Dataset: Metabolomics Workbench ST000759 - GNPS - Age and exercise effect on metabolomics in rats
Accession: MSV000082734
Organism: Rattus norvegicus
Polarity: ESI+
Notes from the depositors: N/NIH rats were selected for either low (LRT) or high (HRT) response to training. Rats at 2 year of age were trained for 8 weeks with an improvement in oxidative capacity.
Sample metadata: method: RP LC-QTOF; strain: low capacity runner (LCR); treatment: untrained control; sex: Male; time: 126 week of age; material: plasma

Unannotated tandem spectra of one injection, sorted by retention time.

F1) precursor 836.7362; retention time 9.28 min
184.072 = 6
205.158 = 1
313.276 = 2
491.410 = 5
521.450 = 4
523.476 = 7
535.437 = 3
537.448 = 7
539.415 = 1
547.471 = 1
549.487 = 6
551.504 = 16
562.443 = 1
563.466 = 33
565.485 = 5
573.487 = 2
577.521 = 8
578.524 = 3
579.531 = 14
591.500 = 10
597.498 = 1
603.538 = 1
605.552 = 4
623.506 = 1
647.508 = 1
653.609 = 1
716.451 = 2
776.556 = 1
776.637 = 1
776.667 = 2
777.607 = 3
783.662 = 1
801.700 = 6
819.704 = 13
819.747 = 1
836.728 = 100

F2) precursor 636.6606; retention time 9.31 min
88.112 = 1
268.299 = 19
286.311 = 3
335.253 = 1
368.390 = 8
556.430 = 1
562.600 = 1
563.397 = 1
601.517 = 1
601.589 = 1
618.652 = 28
619.594 = 2
619.642 = 2
619.661 = 1
636.664 = 100

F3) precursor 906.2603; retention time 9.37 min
147.066 = 1
207.032 = 1
221.084 = 3
266.998 = 1
281.051 = 4
295.103 = 1
341.018 = 5
355.069 = 13
369.123 = 1
400.986 = 1
415.035 = 1
429.088 = 16
503.109 = 2
577.135 = 1
651.148 = 1
889.233 = 1
893.719 = 1
906.258 = 100

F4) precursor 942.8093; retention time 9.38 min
577.515 = 2
578.530 = 2
579.526 = 2
597.486 = 3
599.500 = 1
603.534 = 7
605.554 = 2
615.491 = 1
617.515 = 1
623.492 = 1
625.516 = 6
627.534 = 4
629.554 = 2
645.543 = 2
650.517 = 1
651.520 = 2
907.772 = 52
925.778 = 3
942.801 = 100

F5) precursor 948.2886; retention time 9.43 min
59.063 = 3
88.114 = 1
100.111 = 1
102.127 = 1
601.520 = 1
602.515 = 1
637.482 = 1
649.510 = 1
666.530 = 1
803.465 = 1
832.581 = 2
888.330 = 1
888.441 = 1
888.489 = 1
888.560 = 1
897.752 = 4
897.786 = 2
912.536 = 1
931.664 = 1
944.752 = 1
945.315 = 1
948.285 = 100

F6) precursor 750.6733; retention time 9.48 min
88.113 = 100
265.248 = 6
445.281 = 6
449.361 = 5
451.372 = 31
453.387 = 8
477.388 = 30
479.413 = 10
481.422 = 5
491.418 = 9
493.427 = 11
505.427 = 5
507.435 = 9
509.448 = 8
509.457 = 4
521.455 = 11
537.482 = 7
549.486 = 66
563.504 = 25
575.504 = 8
577.520 = 43
715.573 = 5
715.600 = 7
715.661 = 8
748.156 = 18

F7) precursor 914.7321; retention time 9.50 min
261.222 = 3
277.216 = 3
279.232 = 4
339.290 = 2
491.378 = 3
515.411 = 2
569.452 = 7
577.517 = 7
593.512 = 4
595.470 = 4
597.486 = 11
599.501 = 16
601.518 = 88
603.534 = 25
613.482 = 14
615.497 = 100
617.514 = 72
623.502 = 3
641.514 = 4
771.615 = 4
797.667 = 3
861.734 = 2
879.742 = 43
897.755 = 82

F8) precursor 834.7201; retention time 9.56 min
88.113 = 5
184.073 = 6
561.450 = 3
575.502 = 100
577.517 = 35
603.534 = 4
817.691 = 4
834.721 = 69

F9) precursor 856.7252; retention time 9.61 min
184.070 = 1
313.268 = 1
425.321 = 1
439.339 = 1
441.315 = 1
509.444 = 1
521.254 = 1
523.452 = 1
537.490 = 5
547.481 = 1
549.491 = 1
551.510 = 2
557.421 = 2
558.458 = 1
559.462 = 3
560.477 = 1
561.477 = 2
567.442 = 1
574.491 = 2
575.502 = 3
583.428 = 1
585.437 = 1
599.491 = 1
600.496 = 2
601.520 = 3
673.516 = 4
761.498 = 9
773.538 = 5
773.566 = 2
791.551 = 9
797.504 = 3
821.599 = 4
821.645 = 1
839.672 = 15
839.739 = 2
856.720 = 100

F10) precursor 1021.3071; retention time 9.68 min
59.064 = 3
693.481 = 2
695.499 = 2
717.523 = 1
1021.300 = 100

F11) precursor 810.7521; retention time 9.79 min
88.114 = 14
184.073 = 100
551.501 = 70
579.536 = 10
793.684 = 6

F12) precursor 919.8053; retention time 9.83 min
201.164 = 2
263.237 = 2
293.227 = 4
294.229 = 2
311.241 = 10
312.244 = 6
337.274 = 6
338.277 = 3
572.472 = 2
573.486 = 74
574.489 = 100
597.486 = 6
598.490 = 11
599.502 = 14
600.505 = 29
604.536 = 3
606.553 = 4
617.511 = 3
618.517 = 6
619.528 = 2
620.477 = 4
620.530 = 4
621.486 = 19
622.490 = 38
623.502 = 3
624.506 = 8
646.490 = 4
647.502 = 17
648.505 = 38
884.719 = 4
902.731 = 51
916.825 = 5
